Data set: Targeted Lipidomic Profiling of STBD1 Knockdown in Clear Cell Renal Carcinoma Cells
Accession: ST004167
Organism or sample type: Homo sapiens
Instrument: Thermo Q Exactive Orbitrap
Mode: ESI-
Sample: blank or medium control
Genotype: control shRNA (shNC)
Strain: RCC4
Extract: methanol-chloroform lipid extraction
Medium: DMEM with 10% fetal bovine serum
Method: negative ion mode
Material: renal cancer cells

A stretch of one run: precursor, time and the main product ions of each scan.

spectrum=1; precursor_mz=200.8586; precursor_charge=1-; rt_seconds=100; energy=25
97.0277 → 0.01
99.9245 → 0.20
115.9194 → 0.01
139.1122 → 0.01
183.1022 → 0.01
200.8589 → 1.00

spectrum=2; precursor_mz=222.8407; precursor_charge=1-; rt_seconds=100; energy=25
79.0479 → 0.03
99.9245 → 0.16
131.1239 → 0.03
162.8934 → 0.04
179.0707 → 0.03
199.8508 → 0.35
222.8406 → 1.00

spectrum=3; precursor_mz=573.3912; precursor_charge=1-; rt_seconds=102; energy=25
220.2704 → 0.04
223.8512 → 0.04
226.8293 → 0.04
248.9624 → 0.05
288.2927 → 1.00
361.7117 → 0.05
512.4661 → 0.05
513.3690 → 0.31

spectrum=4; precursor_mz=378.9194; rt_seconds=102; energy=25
97.4790 → 0.31
116.4343 → 0.21
174.9556 → 1.00
217.5521 → 0.20
223.1486 → 0.21
324.5374 → 0.21

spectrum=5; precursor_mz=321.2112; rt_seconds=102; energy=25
111.1528 → 0.12
116.9270 → 0.18
139.1754 → 0.13
210.1620 → 0.12
321.2103 → 1.00

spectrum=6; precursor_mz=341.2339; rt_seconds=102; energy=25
75.0067 → 0.07
99.9243 → 0.05
100.9323 → 0.29
115.9194 → 0.61
158.9747 → 0.52
199.8502 → 0.05
222.8405 → 1.00
223.8405 → 0.09
293.9135 → 0.04
297.2439 → 0.17

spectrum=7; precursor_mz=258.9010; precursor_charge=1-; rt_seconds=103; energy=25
99.9245 → 0.16
200.8583 → 1.00

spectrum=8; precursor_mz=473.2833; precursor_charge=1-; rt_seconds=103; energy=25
248.2952 → 0.04
390.3640 → 0.04
471.4311 → 0.04
473.2831 → 1.00

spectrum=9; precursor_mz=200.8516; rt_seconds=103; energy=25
99.9245 → 1.00
115.9194 → 0.05
139.1118 → 0.05
157.0869 → 0.03
183.1021 → 0.06

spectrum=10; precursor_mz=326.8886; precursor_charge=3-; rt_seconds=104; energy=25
97.4781 → 1.00
115.9192 → 0.73
144.9229 → 0.58
158.9748 → 0.61
190.9287 → 0.46
222.8411 → 0.92
511.2509 → 0.35
653.9024 → 0.35
686.9678 → 0.35
809.6525 → 0.37

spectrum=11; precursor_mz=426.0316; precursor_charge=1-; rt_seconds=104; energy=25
76.1473 → 0.10
90.7487 → 0.10
97.4787 → 0.16
141.8039 → 0.11
150.2133 → 0.09
236.0084 → 0.09
267.0093 → 0.12
426.0312 → 1.00

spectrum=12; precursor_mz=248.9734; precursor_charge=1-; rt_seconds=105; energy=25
248.9194 → 0.01
248.9731 → 1.00
249.0158 → 0.01
249.0267 → 0.01

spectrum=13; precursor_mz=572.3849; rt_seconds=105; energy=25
83.9281 → 0.19
287.2865 → 1.00
374.4097 → 0.28
512.3589 → 0.32

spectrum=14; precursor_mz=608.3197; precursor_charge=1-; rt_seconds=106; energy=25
82.2720 → 0.53
84.0022 → 0.62
97.4777 → 1.00
122.8262 → 0.74
156.4157 → 0.66
195.5368 → 0.69
260.8441 → 0.61
355.5286 → 0.62
483.6086 → 0.66

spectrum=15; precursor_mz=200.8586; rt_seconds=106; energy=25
99.1252 → 0.01
99.9245 → 0.21
115.9195 → 0.01
139.1123 → 0.02
157.0863 → 0.01
167.9196 → 0.01
183.1030 → 0.01
200.8589 → 1.00

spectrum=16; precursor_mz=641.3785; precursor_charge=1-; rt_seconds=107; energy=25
75.0502 → 0.03
112.9844 → 1.00
117.0934 → 0.03
156.9757 → 0.04
492.9013 → 0.04
500.1554 → 0.04

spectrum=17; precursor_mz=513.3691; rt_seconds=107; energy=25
224.0691 → 0.09
242.0794 → 0.02
288.2927 → 1.00
513.3690 → 0.28

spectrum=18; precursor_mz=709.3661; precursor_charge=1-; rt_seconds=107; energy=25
112.9843 → 1.00
119.9379 → 0.04
121.9768 → 0.05
180.9718 → 0.06
368.8835 → 0.05
625.3854 → 0.05

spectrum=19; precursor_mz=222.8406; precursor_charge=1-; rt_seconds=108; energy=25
99.9239 → 0.16
162.8932 → 0.12
199.8517 → 0.40
222.8406 → 1.00

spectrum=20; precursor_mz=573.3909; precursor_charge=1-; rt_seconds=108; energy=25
224.0688 → 0.09
242.0790 → 0.03
288.2926 → 1.00
513.3690 → 0.77

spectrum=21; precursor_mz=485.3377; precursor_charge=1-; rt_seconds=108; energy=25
214.0477 → 0.02
288.2594 → 0.03
288.2927 → 1.00
485.3372 → 0.13

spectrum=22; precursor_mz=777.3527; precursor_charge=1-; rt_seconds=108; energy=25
85.1093 → 0.07
112.9843 → 1.00
180.9722 → 0.12
211.1486 → 0.08
248.9591 → 0.08
355.7766 → 0.07

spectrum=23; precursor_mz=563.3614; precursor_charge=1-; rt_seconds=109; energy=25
196.0999 → 0.24
288.2928 → 1.00
393.3159 → 0.30
513.3691 → 0.85

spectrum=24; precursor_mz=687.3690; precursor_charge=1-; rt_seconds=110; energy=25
100.9323 → 0.35
115.9193 → 0.77
158.9748 → 1.00
546.6570 → 0.07

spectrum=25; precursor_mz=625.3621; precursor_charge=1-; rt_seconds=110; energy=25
78.9569 → 0.29
96.9582 → 0.15
96.9683 → 1.00
179.1163 → 0.07
539.0977 → 0.07
593.7796 → 0.08

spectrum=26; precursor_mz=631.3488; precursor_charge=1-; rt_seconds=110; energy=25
102.9554 → 1.00
266.3227 → 0.16
377.4328 → 0.16
462.0204 → 0.16

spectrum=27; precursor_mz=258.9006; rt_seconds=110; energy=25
88.9401 → 0.04
99.9240 → 0.15
146.9379 → 0.05
200.8584 → 1.00
209.8189 → 0.04
245.8954 → 0.04

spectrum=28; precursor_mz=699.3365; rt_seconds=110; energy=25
91.9298 → 0.21
102.9557 → 1.00
131.0894 → 0.19
141.8539 → 0.16

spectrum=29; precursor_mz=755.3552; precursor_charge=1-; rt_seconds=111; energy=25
100.9317 → 0.21
115.9189 → 0.35
158.9746 → 1.00
229.9211 → 0.11
289.8147 → 0.11
578.4536 → 0.43
695.1116 → 0.11

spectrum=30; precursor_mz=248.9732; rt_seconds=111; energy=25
248.9193 → 0.01
248.9731 → 1.00
249.0157 → 0.01
249.0264 → 0.01

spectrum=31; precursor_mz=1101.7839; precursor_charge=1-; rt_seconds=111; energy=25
120.9559 → 0.07
192.9211 → 0.09
280.9453 → 0.08
288.2925 → 0.43
298.9455 → 0.09
513.3685 → 1.00
555.8591 → 0.09
743.4321 → 0.10
1006.0418 → 0.08

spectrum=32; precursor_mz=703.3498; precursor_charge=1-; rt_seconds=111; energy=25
86.0994 → 0.11
88.9026 → 0.13
101.0102 → 0.13
146.9601 → 0.22
174.9554 → 1.00
293.1180 → 0.12

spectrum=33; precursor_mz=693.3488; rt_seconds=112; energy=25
96.9684 → 1.00
158.0563 → 0.17
164.9564 → 0.71
288.9363 → 0.17
338.9539 → 0.19
387.3406 → 0.18

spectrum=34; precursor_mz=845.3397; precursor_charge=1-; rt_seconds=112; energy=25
112.9843 → 1.00
121.0951 → 0.09
180.9723 → 0.15
248.9091 → 0.24
248.9609 → 0.21
319.3269 → 0.10
662.1620 → 0.12
686.7340 → 0.14
800.1794 → 0.15

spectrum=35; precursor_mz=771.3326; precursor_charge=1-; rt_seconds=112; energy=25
115.0125 → 0.16
116.9266 → 0.20
174.9557 → 1.00
230.8406 → 0.17
433.6702 → 0.19
448.2436 → 0.18

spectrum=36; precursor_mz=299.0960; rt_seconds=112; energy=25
99.9240 → 0.29
116.9273 → 0.61
299.0955 → 1.00

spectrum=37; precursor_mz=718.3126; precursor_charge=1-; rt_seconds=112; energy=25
76.9311 → 0.29
121.9168 → 0.29
342.0026 → 1.00
546.6361 → 0.32
578.4150 → 0.67
578.5065 → 0.70
613.2901 → 0.50
658.2913 → 0.68
700.1858 → 0.33

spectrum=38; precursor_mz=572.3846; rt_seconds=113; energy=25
77.0532 → 0.04
117.0642 → 0.04
224.0686 → 0.08
287.2864 → 1.00
416.2256 → 0.04
512.3629 → 0.83

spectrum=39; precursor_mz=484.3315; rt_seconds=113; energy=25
97.4788 → 0.14
163.3732 → 0.04
169.5332 → 0.04
196.0387 → 0.11
287.2864 → 1.00
484.3320 → 0.28

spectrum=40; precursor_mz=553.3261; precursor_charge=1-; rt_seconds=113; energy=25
196.0375 → 0.12
288.2928 → 1.00
308.7310 → 0.08
485.3374 → 0.68
521.3033 → 0.08

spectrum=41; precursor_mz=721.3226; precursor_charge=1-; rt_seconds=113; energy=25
87.9987 → 0.30
90.9318 → 0.70
134.1454 → 0.32
146.9225 → 1.00
192.9286 → 0.61
196.1454 → 0.35
243.7477 → 0.37
266.3351 → 0.32

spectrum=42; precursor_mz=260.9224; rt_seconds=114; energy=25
90.9316 → 0.17
125.0954 → 0.35
137.9608 → 0.20
162.1638 → 0.22
187.0973 → 1.00
202.8579 → 0.29

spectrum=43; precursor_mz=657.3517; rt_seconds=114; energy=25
128.9585 → 1.00
236.2190 → 0.90
321.3174 → 0.84
441.3605 → 0.88
534.5724 → 0.96
568.1952 → 0.92

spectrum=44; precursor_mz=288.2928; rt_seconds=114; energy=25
79.6755 → 0.12
80.9291 → 0.12
97.4786 → 0.19
107.6369 → 0.14
113.6811 → 0.12
175.6721 → 0.14
263.3205 → 0.13
288.2929 → 1.00

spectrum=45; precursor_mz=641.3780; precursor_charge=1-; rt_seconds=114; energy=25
112.9844 → 1.00
513.3646 → 0.04

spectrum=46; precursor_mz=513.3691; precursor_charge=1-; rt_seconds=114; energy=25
224.0690 → 0.11
242.0798 → 0.03
288.2927 → 1.00
513.3689 → 0.32

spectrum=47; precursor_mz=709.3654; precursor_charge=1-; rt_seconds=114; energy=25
75.8803 → 0.03
112.9843 → 1.00
158.9189 → 0.03
180.9727 → 0.05
198.0506 → 0.03
274.0124 → 0.03
538.3606 → 0.04

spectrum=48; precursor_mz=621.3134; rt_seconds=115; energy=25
106.0521 → 0.15
288.2927 → 0.78
396.9487 → 0.15
398.4569 → 0.15
485.3370 → 1.00
494.0747 → 0.16
575.0136 → 0.15

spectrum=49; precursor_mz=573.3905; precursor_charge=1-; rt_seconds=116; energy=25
224.0692 → 0.09
242.0818 → 0.03
288.2926 → 1.00
288.3164 → 0.02
513.3690 → 0.88

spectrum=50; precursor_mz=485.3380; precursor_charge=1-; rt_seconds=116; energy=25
196.0375 → 0.10
214.0482 → 0.03
288.2926 → 1.00
485.3379 → 0.33

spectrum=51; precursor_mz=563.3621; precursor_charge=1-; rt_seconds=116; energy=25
83.0530 → 0.17
122.9701 → 0.21
187.2197 → 0.17
199.9916 → 0.17
288.2928 → 1.00
513.3670 → 0.92

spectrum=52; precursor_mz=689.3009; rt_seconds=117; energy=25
158.9743 → 0.17
223.9220 → 0.18
288.2921 → 0.64
297.8926 → 0.19
346.1048 → 0.20
393.1244 → 0.19
485.3401 → 1.00

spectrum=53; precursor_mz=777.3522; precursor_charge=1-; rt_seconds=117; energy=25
78.7455 → 0.10
97.4781 → 0.35
104.5766 → 0.10
112.9844 → 1.00
193.1956 → 0.10
297.8778 → 0.11

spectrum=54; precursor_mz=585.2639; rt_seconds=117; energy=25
283.3107 → 0.45
578.4978 → 1.00
578.5757 → 0.59
585.2693 → 0.45

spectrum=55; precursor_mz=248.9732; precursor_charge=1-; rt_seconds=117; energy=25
248.9194 → 0.01
248.9315 → 0.01
248.9732 → 1.00
249.0158 → 0.01
249.0268 → 0.01

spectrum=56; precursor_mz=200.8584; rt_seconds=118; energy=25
75.0066 → 0.02
99.9245 → 0.21
115.9193 → 0.01
134.0503 → 0.01
139.0756 → 0.01
139.1124 → 0.03
143.0715 → 0.01
183.0664 → 0.01
183.1023 → 0.02
200.8589 → 1.00

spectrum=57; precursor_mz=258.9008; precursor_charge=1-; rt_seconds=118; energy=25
99.9244 → 0.14
110.1150 → 0.02
123.8765 → 0.03
146.9369 → 0.02
200.8584 → 1.00
215.8159 → 0.02

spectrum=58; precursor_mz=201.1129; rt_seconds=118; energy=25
75.0068 → 0.07
97.0278 → 0.09
99.9245 → 1.00
100.9245 → 0.07
115.9199 → 0.06
116.9272 → 0.06
139.1122 → 0.18
157.0862 → 0.09
183.1029 → 0.09
201.1129 → 0.66

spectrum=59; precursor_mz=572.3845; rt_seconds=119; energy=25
136.1301 → 0.15
138.0559 → 0.14
224.0698 → 0.19
277.0524 → 0.15
287.2869 → 0.89
371.4147 → 0.17
512.3607 → 1.00

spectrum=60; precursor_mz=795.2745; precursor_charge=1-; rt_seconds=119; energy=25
112.0854 → 0.16
115.9195 → 1.00
158.9749 → 0.90
210.2200 → 0.18
625.8732 → 0.18

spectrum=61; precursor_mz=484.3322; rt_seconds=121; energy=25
84.0390 → 0.04
196.0375 → 0.12
287.2865 → 1.00
366.9195 → 0.05
484.3324 → 0.34

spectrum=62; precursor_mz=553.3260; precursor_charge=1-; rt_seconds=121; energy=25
96.7169 → 0.11
97.4766 → 0.46
102.2802 → 0.11
103.3649 → 0.12
141.7897 → 0.12
156.6451 → 0.14
196.0371 → 0.18
213.3981 → 0.12
288.2932 → 1.00
485.3376 → 0.94

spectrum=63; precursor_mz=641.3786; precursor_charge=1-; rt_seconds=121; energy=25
112.9843 → 1.00
121.9658 → 0.11
172.8405 → 0.11
216.1919 → 0.11
259.1187 → 0.11
289.0145 → 0.14

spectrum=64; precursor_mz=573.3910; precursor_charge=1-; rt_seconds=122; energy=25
127.0166 → 0.03
224.0693 → 0.07
288.2925 → 1.00
513.3691 → 0.97

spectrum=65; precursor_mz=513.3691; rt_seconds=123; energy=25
224.0690 → 0.11
288.2925 → 1.00
513.3691 → 0.29

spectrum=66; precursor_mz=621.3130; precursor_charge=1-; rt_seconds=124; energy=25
111.0372 → 0.47
472.7449 → 0.48
485.3378 → 0.90
508.4202 → 0.42
578.4038 → 0.49
578.4832 → 1.00
617.1628 → 0.43

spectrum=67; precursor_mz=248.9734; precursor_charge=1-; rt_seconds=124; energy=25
112.9845 → 0.01
248.9732 → 1.00

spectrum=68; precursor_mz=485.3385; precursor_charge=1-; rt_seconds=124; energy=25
196.0377 → 0.10
214.0476 → 0.02
288.2927 → 1.00
288.3260 → 0.02
485.3382 → 0.30

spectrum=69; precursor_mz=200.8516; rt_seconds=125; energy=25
75.0068 → 0.11
75.9065 → 0.04
99.9244 → 1.00
115.9191 → 0.07
139.1113 → 0.24
157.0873 → 0.06
183.1027 → 0.10

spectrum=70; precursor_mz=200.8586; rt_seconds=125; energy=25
75.0069 → 0.01
76.9884 → 0.01
85.0796 → 0.01
97.0279 → 0.01
99.9245 → 0.22
115.9191 → 0.01
139.0760 → 0.02
139.1123 → 0.03
183.1027 → 0.02
200.8589 → 1.00

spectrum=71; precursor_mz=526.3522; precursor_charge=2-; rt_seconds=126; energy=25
270.2700 → 0.15
274.2719 → 0.13
282.1685 → 0.11
399.3328 → 0.12
466.3299 → 1.00
477.1096 → 0.11
564.6817 → 0.12
777.6162 → 0.12
941.5228 → 0.12

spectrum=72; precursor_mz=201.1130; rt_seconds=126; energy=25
75.0068 → 0.11
99.9245 → 1.00
115.9191 → 0.08
116.9273 → 0.08
139.1115 → 0.27
155.1431 → 0.06
157.0864 → 0.07
183.0659 → 0.07
183.1024 → 0.11
201.1129 → 0.66

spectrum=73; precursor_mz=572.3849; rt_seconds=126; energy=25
110.9763 → 0.72
147.8411 → 0.70
254.9646 → 0.85
287.2867 → 0.85
541.4476 → 1.00
556.7866 → 0.85

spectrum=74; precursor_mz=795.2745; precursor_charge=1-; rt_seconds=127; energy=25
93.9514 → 0.43
115.9194 → 1.00
158.9749 → 0.64
408.0599 → 0.50

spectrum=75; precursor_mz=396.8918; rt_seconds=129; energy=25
90.9317 → 0.31
106.9206 → 0.29
146.9224 → 1.00
192.9289 → 0.59
260.8914 → 0.36
356.1062 → 0.28

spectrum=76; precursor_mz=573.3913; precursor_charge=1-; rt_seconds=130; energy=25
288.2929 → 1.00
346.7917 → 0.10
513.3008 → 0.13
513.3687 → 0.86

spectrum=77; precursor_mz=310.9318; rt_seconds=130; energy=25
75.9588 → 0.10
127.8950 → 0.10
132.0302 → 0.09
146.9598 → 0.12
149.1320 → 0.11
155.9960 → 0.09
162.1207 → 0.09
174.9552 → 1.00
187.1811 → 0.09

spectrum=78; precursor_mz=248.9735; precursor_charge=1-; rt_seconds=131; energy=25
248.9194 → 0.01
248.9315 → 0.01
248.9732 → 1.00
249.0160 → 0.01
249.0269 → 0.01

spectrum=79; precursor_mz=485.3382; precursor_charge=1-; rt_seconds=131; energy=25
196.0399 → 0.12
288.2927 → 1.00
374.2321 → 0.08
485.3393 → 0.40

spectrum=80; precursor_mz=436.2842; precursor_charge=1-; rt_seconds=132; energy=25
78.9570 → 0.10
140.0108 → 0.08
143.1898 → 0.03
196.0378 → 0.20
237.2854 → 0.04
239.2385 → 0.06
253.9702 → 0.03
358.9511 → 0.04
436.2837 → 1.00

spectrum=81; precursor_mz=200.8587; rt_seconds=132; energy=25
99.9244 → 0.16
104.9283 → 0.01
115.9194 → 0.03
139.1119 → 0.04
183.1027 → 0.02
200.8588 → 1.00

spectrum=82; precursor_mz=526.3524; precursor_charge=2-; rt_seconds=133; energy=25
79.5792 → 0.37
87.1548 → 0.38
127.0438 → 0.54
208.7388 → 0.47
348.0335 → 0.53
466.3339 → 1.00
637.0246 → 0.53
720.4756 → 0.52

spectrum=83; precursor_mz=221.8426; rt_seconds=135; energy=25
123.9008 → 0.12
154.0611 → 0.25
162.8380 → 0.20
169.8703 → 0.08
172.0706 → 0.09
221.8425 → 1.00

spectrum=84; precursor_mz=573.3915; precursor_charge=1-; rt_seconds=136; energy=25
77.9560 → 0.18
236.1208 → 0.19
246.7196 → 0.18
288.2928 → 1.00
345.1733 → 0.17
363.1276 → 0.21
513.3702 → 0.82
568.9304 → 0.21

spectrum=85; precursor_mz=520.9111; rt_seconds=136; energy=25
78.4605 → 0.35
79.2875 → 0.41
97.4797 → 1.00
112.9844 → 0.53
207.5967 → 0.38
259.9178 → 0.44
342.1953 → 0.42

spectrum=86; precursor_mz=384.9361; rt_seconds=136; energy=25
97.4781 → 0.50
111.1113 → 0.18
112.9842 → 1.00
118.3549 → 0.21
248.9092 → 0.44

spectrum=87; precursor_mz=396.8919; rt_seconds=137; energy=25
88.2992 → 0.34
97.4781 → 0.45
146.9222 → 0.67
192.6166 → 0.33
192.9283 → 1.00
326.9085 → 0.34

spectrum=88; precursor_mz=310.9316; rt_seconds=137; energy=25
138.9438 → 0.10
165.1340 → 0.11
174.9555 → 1.00

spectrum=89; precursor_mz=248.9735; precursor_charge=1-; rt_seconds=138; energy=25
112.9845 → 0.01
248.9732 → 1.00

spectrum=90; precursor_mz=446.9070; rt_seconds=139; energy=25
80.7160 → 0.26
97.4773 → 0.31
98.2930 → 0.21
112.1370 → 0.19
152.8063 → 0.17
153.6414 → 0.22
154.7926 → 0.20
174.9553 → 1.00
198.4020 → 0.18
243.6634 → 0.22

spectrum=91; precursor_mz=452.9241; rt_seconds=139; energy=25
97.4789 → 0.55
101.3709 → 0.24
106.8334 → 0.27
112.9839 → 1.00
156.2088 → 0.25
180.9725 → 0.28
231.4935 → 0.25
270.2353 → 0.22

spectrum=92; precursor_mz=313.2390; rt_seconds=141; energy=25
75.0066 → 1.00
114.9344 → 0.30
115.9185 → 0.25
123.8390 → 0.27
214.1145 → 0.27
242.1945 → 0.27
249.0994 → 0.28
313.2388 → 0.42

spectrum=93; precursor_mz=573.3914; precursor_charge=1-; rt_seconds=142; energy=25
85.1078 → 0.27
157.1832 → 0.26
171.1014 → 0.27
199.8068 → 0.29
224.0703 → 0.35
257.0661 → 0.30
263.0133 → 0.32
288.2926 → 1.00
513.3668 → 0.66
515.6254 → 0.36

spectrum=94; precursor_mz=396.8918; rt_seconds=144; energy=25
90.9310 → 0.41
102.9318 → 0.37
146.9225 → 0.87
192.9283 → 1.00
328.8727 → 0.32
344.0941 → 0.37
378.7010 → 0.34
393.7511 → 0.31

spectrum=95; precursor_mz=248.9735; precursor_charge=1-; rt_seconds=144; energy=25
112.9844 → 0.01
248.9732 → 1.00

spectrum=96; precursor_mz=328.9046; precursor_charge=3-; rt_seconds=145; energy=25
78.7733 → 0.32
96.2698 → 0.35
97.4776 → 0.46
146.9224 → 1.00
161.2121 → 0.30
192.9287 → 0.84
198.1746 → 0.29
578.1245 → 0.97
733.3356 → 0.31
959.3082 → 0.28

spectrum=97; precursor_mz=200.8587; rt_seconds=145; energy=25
75.0071 → 0.03
91.0942 → 0.02
97.0280 → 0.02
99.9244 → 0.20
107.1034 → 0.02
139.1123 → 0.07
157.0860 → 0.03
183.1023 → 0.03
200.8590 → 1.00

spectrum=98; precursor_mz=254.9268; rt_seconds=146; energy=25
79.0135 → 0.13
186.9392 → 1.00

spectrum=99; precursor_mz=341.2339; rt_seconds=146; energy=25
75.0066 → 0.11
100.9320 → 0.20
115.9198 → 0.51
158.9748 → 0.49
222.8404 → 1.00
297.2437 → 0.50

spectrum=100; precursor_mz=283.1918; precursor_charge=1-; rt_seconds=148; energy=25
89.8631 → 0.33
283.1917 → 1.00

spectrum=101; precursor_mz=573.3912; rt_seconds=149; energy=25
148.1210 → 0.52
189.8718 → 0.51
288.2915 → 1.00
513.3679 → 0.85

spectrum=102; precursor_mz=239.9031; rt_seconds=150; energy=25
137.0980 → 0.30
141.9114 → 0.37
171.8085 → 0.25
183.9127 → 1.00
190.1423 → 0.23
205.0255 → 0.24

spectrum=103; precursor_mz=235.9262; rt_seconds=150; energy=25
87.9233 → 0.35
97.4807 → 0.52
103.9191 → 1.00
104.5482 → 0.18
146.9369 → 0.28
168.0268 → 0.62
190.9281 → 0.21
208.2930 → 0.19

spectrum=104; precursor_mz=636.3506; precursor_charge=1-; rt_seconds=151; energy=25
80.8939 → 0.31
112.9840 → 1.00
317.7478 → 0.34
467.1547 → 0.35

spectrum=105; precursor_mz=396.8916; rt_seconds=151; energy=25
89.3266 → 0.28
97.4766 → 0.39
119.7454 → 0.24
146.9224 → 1.00
159.8195 → 0.24
182.7233 → 0.34
192.9284 → 0.80
206.3546 → 0.27
217.4237 → 0.29

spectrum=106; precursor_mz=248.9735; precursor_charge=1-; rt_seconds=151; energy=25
112.9844 → 0.01
248.9732 → 1.00

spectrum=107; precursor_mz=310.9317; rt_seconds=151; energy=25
95.3541 → 0.08
97.4768 → 0.16
126.1765 → 0.09
174.9555 → 1.00

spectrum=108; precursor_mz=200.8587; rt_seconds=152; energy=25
75.0067 → 0.04
97.0277 → 0.03
99.9244 → 0.20
115.9198 → 0.03
139.1123 → 0.08
143.1071 → 0.03
157.0861 → 0.03
157.1227 → 0.02
183.1026 → 0.06
200.8588 → 1.00

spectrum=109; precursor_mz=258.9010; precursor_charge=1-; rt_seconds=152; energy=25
87.5489 → 0.06
97.4786 → 0.09
99.9240 → 0.17
102.2527 → 0.05
103.4324 → 0.05
146.9377 → 0.08
192.5323 → 0.05
200.5260 → 0.04
200.8585 → 1.00

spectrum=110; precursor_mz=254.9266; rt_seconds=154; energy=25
78.9571 → 0.20
186.9396 → 1.00

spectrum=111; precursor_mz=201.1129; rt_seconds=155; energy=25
75.0069 → 0.13
95.9641 → 0.09
97.0276 → 0.11
99.9245 → 0.78
133.9000 → 0.08
139.0757 → 0.11
139.1122 → 0.36
183.1027 → 0.22
201.1128 → 1.00

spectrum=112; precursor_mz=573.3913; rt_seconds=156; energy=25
86.0031 → 0.68
112.0548 → 0.68
216.1348 → 0.67
278.0463 → 0.73
305.2415 → 0.77
308.6938 → 1.00

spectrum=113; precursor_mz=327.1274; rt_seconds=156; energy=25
88.9195 → 0.05
99.9240 → 0.13
115.9190 → 0.12
116.9273 → 0.40
142.1320 → 0.05
146.9383 → 0.09
147.1378 → 0.05
218.2125 → 0.05
327.1269 → 1.00

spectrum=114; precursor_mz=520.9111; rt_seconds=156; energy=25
97.4796 → 0.37
112.9841 → 1.00
248.9616 → 0.38

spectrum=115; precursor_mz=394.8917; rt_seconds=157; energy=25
76.0699 → 0.35
122.9581 → 0.40
146.9377 → 0.67
190.9280 → 1.00
212.1915 → 0.39
332.0657 → 0.32

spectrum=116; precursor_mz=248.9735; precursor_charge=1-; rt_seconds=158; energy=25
112.9846 → 0.01
248.9732 → 1.00

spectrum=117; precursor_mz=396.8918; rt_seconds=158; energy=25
77.3054 → 0.30
81.1383 → 0.29
97.4766 → 0.35
146.9226 → 1.00
166.4456 → 0.29
179.6903 → 0.27
192.9285 → 0.78

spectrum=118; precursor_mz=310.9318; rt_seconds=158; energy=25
97.4755 → 0.09
97.4806 → 0.12
99.7668 → 0.08
121.2723 → 0.07
146.9606 → 0.10
174.9554 → 1.00
